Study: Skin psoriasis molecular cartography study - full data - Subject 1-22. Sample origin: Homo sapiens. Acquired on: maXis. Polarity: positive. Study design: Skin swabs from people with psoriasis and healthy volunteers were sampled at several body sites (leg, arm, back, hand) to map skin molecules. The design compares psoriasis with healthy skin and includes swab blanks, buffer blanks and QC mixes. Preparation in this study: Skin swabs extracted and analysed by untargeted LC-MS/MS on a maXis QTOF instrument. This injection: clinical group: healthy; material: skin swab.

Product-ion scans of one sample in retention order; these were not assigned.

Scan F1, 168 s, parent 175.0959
* 152.0226|20
* 157.0844|11
* 175.0983|100

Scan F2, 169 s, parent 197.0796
* 154.0412|100
* 180.0630|62

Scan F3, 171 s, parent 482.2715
* 137.0557|25
* 237.0937|30
* 253.1427|17
* 266.1406|19
* 268.9397|9
* 437.0058|18
* 467.1235|17
* 482.2682|100

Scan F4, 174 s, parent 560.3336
* 87.0480|27
* 95.0473|26
* 131.0685|16
* 133.0905|20
* 155.0700|19
* 158.0898|18
* 161.0069|12
* 181.0561|36
* 199.0608|23
* 211.0718|10
* 220.0392|26
* 281.1292|24
* 296.1266|8
* 299.1463|23
* 303.1655|19
* 305.1515|16
* 306.1677|25
* 322.1324|10
* 343.2261|12
* 345.1505|10
* 353.0982|15
* 392.0510|9
* 456.2438|12
* 500.1906|13
* 500.2569|18
* 543.2989|71
* 544.2933|12
* 560.3282|100

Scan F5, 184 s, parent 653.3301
* 165.0539|51
* 179.0221|100
* 236.9392|76
* 267.1324|52
* 269.0933|22
* 351.0051|89
* 416.2268|43
* 449.7612|63
* 477.9880|31
* 506.1205|40
* 512.8797|45
* 520.1332|65
* 533.3369|59
* 541.1998|36
* 558.0305|39
* 623.0270|18
* 647.3243|19
* 647.6919|35

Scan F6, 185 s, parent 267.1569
* 82.9432|2
* 95.0813|3
* 113.1300|2
* 127.1138|2
* 133.0836|1
* 161.0977|2
* 170.9351|2
* 187.0784|2
* 188.0761|2
* 206.0952|2
* 208.0486|2
* 221.1279|2
* 223.1474|2
* 237.1107|2
* 242.0957|1
* 249.1125|21
* 250.1163|5
* 267.1549|100

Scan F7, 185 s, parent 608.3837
* 133.0809|15
* 165.1133|13
* 177.1144|14
* 267.1535|16
* 341.0251|3
* 344.1005|10
* 407.4403|19
* 429.1571|11
* 441.1170|12
* 547.3338|9
* 559.9623|10
* 563.1486|10
* 565.0400|3
* 591.3510|7
* 606.2233|10
* 608.3920|100

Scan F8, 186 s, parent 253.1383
* 85.1024|10
* 107.0538|11
* 124.0338|10
* 150.1386|11
* 212.9665|8
* 213.1083|5
* 229.9339|6
* 233.0572|8
* 235.0941|6
* 248.9959|3
* 253.1419|100

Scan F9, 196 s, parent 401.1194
* 99.0436|76
* 125.0590|58
* 133.9722|71
* 161.0517|91
* 227.0629|66
* 229.9987|53
* 247.0602|51
* 248.1149|57
* 254.9957|89
* 258.1344|80
* 260.0707|82
* 262.1131|59
* 267.1600|54
* 273.1238|67
* 287.1495|100
* 300.9910|64
* 305.1574|78
* 323.2269|97
* 341.0321|87
* 343.9638|54
* 345.2437|72
* 365.1901|64
* 372.1600|57
* 375.8925|64
* 381.0148|74
* 383.2347|57
* 393.2066|80
* 399.1962|50

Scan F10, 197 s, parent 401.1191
* 133.0869|36
* 163.1098|8
* 181.0861|14
* 197.0763|15
* 203.1068|14
* 209.8815|3
* 217.1035|15
* 220.1365|13
* 226.9468|19
* 236.1027|10
* 243.0361|9
* 248.0132|18
* 248.0597|4
* 260.0678|16
* 263.1895|6
* 288.9999|12
* 305.0723|9
* 305.1539|15
* 314.1336|17
* 338.1043|11
* 347.1644|10
* 365.1079|7
* 383.1451|27
* 391.1877|8
* 392.7798|16
* 401.1243|100

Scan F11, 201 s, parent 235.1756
* 212.9663|85
* 219.1313|58
* 230.0027|100

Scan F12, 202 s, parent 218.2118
* 151.0748|13
* 173.0840|13
* 174.1880|10
* 192.0627|16
* 212.9986|14
* 218.2093|100

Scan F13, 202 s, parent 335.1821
* 154.0673|16
* 171.0774|9
* 200.2087|20
* 230.9924|12
* 263.9152|12
* 264.0418|6
* 280.1547|8
* 317.1600|6
* 319.1437|6
* 319.2078|9
* 333.1075|9
* 335.1836|100

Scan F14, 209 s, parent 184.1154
* 77.0030|2
* 141.0729|10
* 141.9614|5
* 153.9608|9
* 156.9858|12
* 159.9716|17
* 161.1014|56
* 162.1026|12
* 163.1194|20
* 166.0764|8
* 167.0480|5
* 179.1097|8
* 181.1229|9
* 184.1161|100

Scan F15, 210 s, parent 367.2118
* 137.0949|13
* 166.0228|18
* 167.0670|12
* 190.8552|17
* 201.0404|16
* 215.0200|22
* 223.1270|16
* 233.0794|13
* 247.0841|15
* 251.1224|59
* 261.0509|22
* 267.1531|12
* 293.1437|22
* 309.1794|22
* 325.0594|8
* 330.9190|7
* 345.1501|16
* 347.1873|14
* 349.1947|15
* 352.2274|11
* 365.2458|13
* 367.2152|100

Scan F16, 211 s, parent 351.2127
* 117.0911|15
* 201.0887|21
* 234.1681|7
* 237.7791|9
* 254.1421|12
* 261.0784|7
* 265.1401|13
* 269.0331|14
* 277.0922|16
* 312.6686|33
* 327.0820|12
* 327.1894|5
* 349.2054|8
* 351.2107|100

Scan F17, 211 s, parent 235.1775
* 85.0363|51
* 86.0949|40
* 123.0482|25
* 174.0449|69
* 175.1002|100
* 183.0723|82
* 189.0375|42
* 192.9444|31
* 194.9377|29
* 219.0943|27

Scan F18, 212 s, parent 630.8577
* 89.0548|22
* 133.0839|54
* 167.0309|20
* 177.1123|100
* 181.0532|22
* 239.1470|33
* 263.1256|19
* 277.0999|40
* 283.1804|39
* 284.1586|19
* 299.0839|20
* 305.1342|22
* 305.1640|38
* 306.1609|20
* 310.0126|26
* 334.1347|23
* 393.2173|25
* 415.2585|20
* 417.1522|20
* 437.2326|20
* 463.2524|35
* 489.0152|20
* 521.1675|22
* 566.8290|22
* 593.0643|20
* 607.2885|22
* 609.3354|35
* 622.3606|19

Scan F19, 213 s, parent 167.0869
* 84.9573|13
* 102.9717|14
* 120.9991|10
* 125.9855|2
* 143.9942|7
* 162.0082|30
* 167.0838|100

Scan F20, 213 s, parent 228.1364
* 123.0795|22
* 145.9286|14
* 165.0590|16
* 165.0722|19
* 167.0856|100
* 167.1539|9
* 167.8025|6
* 168.0838|17
* 168.8469|7
* 187.0037|23
* 205.0168|33
* 211.1274|17
* 222.0180|7

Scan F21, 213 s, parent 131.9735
* 109.5277|100

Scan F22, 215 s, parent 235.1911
* 86.0977|100
* 125.0320|41
* 217.1073|17

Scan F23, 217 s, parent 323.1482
* 112.0518|29
* 156.0871|14
* 167.0808|18
* 195.0275|8
* 249.1185|29
* 258.9527|21
* 261.9674|9
* 262.1660|4
* 321.1508|14
* 323.1454|100

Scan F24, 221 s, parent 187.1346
* 99.0574|6
* 103.0571|7
* 128.0952|5
* 133.0688|9
* 145.1118|9
* 146.0925|9
* 163.1154|100
* 164.1165|18
* 181.1257|35
* 181.9573|5
* 182.1270|20
* 183.1227|9
* 187.1349|22

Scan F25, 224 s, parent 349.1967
* 109.0656|12
* 115.0768|13
* 117.0872|11
* 167.0882|12
* 168.0983|11
* 192.0979|8
* 206.9069|10
* 206.9672|10
* 212.1405|11
* 241.0321|11
* 251.1233|13
* 259.0903|9
* 259.1269|10
* 265.0477|8
* 272.1575|7
* 291.1925|9
* 299.0887|6
* 309.0139|9
* 313.1606|8
* 315.2441|8
* 319.1034|5
* 329.2065|7
* 333.2106|8
* 333.3040|9
* 345.8038|2
* 347.1447|9
* 347.1789|10
* 349.1985|100

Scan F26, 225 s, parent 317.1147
* 97.9914|44
* 107.0480|100
* 108.0507|20
* 111.0452|22
* 140.0733|30
* 159.0016|27
* 177.0038|16
* 181.1183|20
* 189.0025|11
* 201.0215|21
* 249.0214|23
* 250.1547|5
* 263.1577|20
* 277.1121|19
* 281.2058|24
* 295.0333|21
* 300.1445|14
* 309.0413|18
* 315.1929|36

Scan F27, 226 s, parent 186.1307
* 75.0272|8
* 97.9886|6
* 99.0633|8
* 113.0977|10
* 123.0786|7
* 127.0923|22
* 128.9586|6
* 146.0956|4
* 163.1154|94
* 163.9376|7
* 181.1214|28
* 182.1232|4
* 186.1284|100

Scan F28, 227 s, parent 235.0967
* 86.0983|100
* 125.0400|23
* 149.9435|36
* 173.9449|6
* 187.0790|13
* 217.0872|21
* 229.0686|21

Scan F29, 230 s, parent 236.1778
* 86.0973|100
* 113.0594|58
* 175.0757|14
* 195.1021|24
* 197.0782|54
* 207.0556|41
* 229.9965|28

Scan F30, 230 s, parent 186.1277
* 89.0438|5
* 95.0192|5
* 98.9844|4
* 99.0626|9
* 101.0436|4
* 107.0532|5
* 127.0995|9
* 145.1032|17
* 161.0979|20
* 162.0090|4
* 163.1144|100
* 164.1162|11
* 181.1245|38
* 181.9455|5
* 186.1301|100

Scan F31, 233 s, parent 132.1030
* 86.0978|71
* 113.9657|18
* 122.0155|31
* 132.1019|100

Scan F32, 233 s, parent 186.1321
* 79.0218|4
* 111.0858|4
* 118.9448|5
* 121.0721|6
* 127.0898|16
* 145.1049|7
* 162.0973|3
* 162.9995|6
* 163.1151|88
* 164.1112|5
* 164.9657|4
* 181.1275|42
* 182.1392|4
* 186.1300|100

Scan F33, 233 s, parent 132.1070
* 86.0965|100

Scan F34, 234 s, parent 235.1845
* 86.0938|13
* 111.1219|5
* 217.0508|6
* 217.1086|8
* 219.0734|5
* 230.0012|7
* 235.1805|100

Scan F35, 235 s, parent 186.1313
* 75.0287|6
* 99.0644|12
* 119.9461|5
* 125.0369|6
* 127.0943|5
* 143.0846|3
* 145.0994|9
* 162.0070|5
* 163.1122|100
* 164.1207|4
* 169.0906|5
* 181.1262|22
* 182.1308|13
* 186.1298|85

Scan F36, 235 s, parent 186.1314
* 99.0599|10
* 121.0668|5
* 127.0926|10
* 136.0878|14
* 143.9143|8
* 145.1075|13
* 159.1447|5
* 163.1137|100
* 164.1172|11
* 164.9270|6
* 181.1237|51
* 186.1303|64

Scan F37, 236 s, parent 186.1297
* 75.0250|3
* 127.0935|8
* 145.1005|11
* 163.1147|100
* 164.1163|7
* 181.1262|43
* 182.1273|6
* 186.1307|68

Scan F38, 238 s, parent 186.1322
* 89.0424|9
* 100.0748|4
* 107.0490|5
* 127.0943|11
* 136.0835|7
* 145.1066|24
* 146.1181|5
* 163.1151|100
* 164.1214|10
* 174.9384|6
* 181.1268|44
* 181.9587|7
* 182.1259|24
* 186.1299|84

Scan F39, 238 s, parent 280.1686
* 101.0574|40
* 137.1288|50
* 149.0278|93
* 196.9657|56
* 199.0862|62
* 205.0950|31
* 214.9889|56
* 219.1155|100
* 229.0830|41
* 233.1276|62
* 237.1282|55
* 238.1012|29
* 257.0778|22
* 261.0254|64
* 262.2163|25
* 280.1703|48

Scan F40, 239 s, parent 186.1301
* 93.0334|3
* 117.0752|4
* 127.0951|3
* 145.1014|15
* 146.9651|3
* 159.0004|3
* 161.1006|4
* 163.1147|100
* 164.1158|12
* 181.1254|47
* 182.1274|4
* 186.1305|67

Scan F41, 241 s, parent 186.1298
* 93.0382|5
* 99.0652|3
* 107.0521|4
* 117.9758|4
* 127.0932|13
* 139.0787|4
* 143.0844|4
* 145.0968|3
* 145.9303|4
* 163.1159|100
* 164.1132|12
* 165.1208|4
* 168.1389|4
* 181.1253|40
* 182.1207|8
* 183.1246|4
* 186.1292|72

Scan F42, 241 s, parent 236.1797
* 86.0941|44
* 125.0350|29
* 190.9596|33
* 192.9715|13
* 203.0090|32
* 234.1525|35
* 236.1817|100

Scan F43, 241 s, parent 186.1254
* 89.0382|6
* 93.0333|5
* 101.0408|4
* 107.0482|5
* 127.0903|8
* 129.9953|4
* 145.1030|19
* 162.0036|4
* 163.1143|100
* 164.1136|5
* 164.1601|4
* 169.1236|3
* 181.1236|54
* 182.1286|4
* 186.1280|67

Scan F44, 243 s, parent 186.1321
* 95.0140|5
* 97.0431|5
* 99.0619|4
* 145.1023|18
* 163.1147|100
* 164.1165|14
* 181.1251|33
* 182.1253|3
* 186.1301|92

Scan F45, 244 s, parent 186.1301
* 75.0288|4
* 85.0456|5
* 93.0359|6
* 99.0601|3
* 127.0970|4
* 145.1040|13
* 146.1073|4
* 163.1146|100
* 163.1845|3
* 164.1145|6
* 166.9557|4
* 181.1253|52
* 186.1287|94

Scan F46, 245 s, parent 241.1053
* 161.0971|10
* 167.1116|11
* 175.0168|11
* 177.1590|16
* 217.9997|17
* 241.1067|100

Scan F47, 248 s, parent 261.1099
* 164.0812|12
* 169.2181|3
* 172.9523|7
* 227.1572|7
* 239.1094|11
* 261.1077|100

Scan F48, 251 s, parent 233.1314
* 86.0953|8
* 87.0425|19
* 91.0529|15
* 98.9725|16
* 105.0677|20
* 178.0743|9
* 178.9724|9
* 190.0789|9
* 192.0986|8
* 192.9522|15
* 194.0751|12
* 202.0670|18
* 203.0869|12
* 204.0960|11
* 207.0473|15
* 233.1298|100

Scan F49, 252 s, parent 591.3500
* 117.0705|13
* 127.0691|7
* 167.0634|10
* 199.1075|20
* 218.1136|10
* 233.1229|13
* 234.1266|8
* 235.8242|5
* 239.1251|9
* 246.0461|8
* 255.0434|8
* 273.0922|15
* 278.1898|100
* 279.2024|20
* 280.2053|9
* 349.0536|10
* 355.1893|13
* 359.2257|7
* 383.0107|8
* 406.1992|10
* 426.1119|10
* 525.1534|13
* 547.9598|7
* 553.1064|8
* 554.3641|13
* 556.2149|8

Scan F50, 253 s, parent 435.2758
* 167.1007|13
* 179.0750|8
* 193.0499|9
* 197.0735|12
* 228.1318|13
* 229.1056|12
* 234.0921|15
* 235.1689|8
* 245.1340|13
* 260.1623|12
* 261.1139|8
* 291.1630|14
* 295.1528|16
* 296.1065|14
* 316.1252|6
* 331.2072|17
* 334.1563|11
* 359.0730|8
* 379.1744|10
* 401.2157|20
* 410.9991|7
* 416.2025|12
* 421.0245|17
* 432.7057|5
* 435.2728|100

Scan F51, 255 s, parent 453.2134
* 85.0992|18
* 161.0004|7
* 189.0658|24
* 194.0291|8
* 235.1828|14
* 238.0721|18
* 249.1485|12
* 251.1158|10
* 266.1111|12
* 301.0627|9
* 309.1650|22
* 328.9815|16
* 332.1056|19
* 349.3178|6
* 354.0883|4
* 373.1257|10
* 382.2737|9
* 403.2925|11
* 415.1679|13
* 433.2536|13
* 451.2244|16
* 451.2626|20
* 453.2068|100
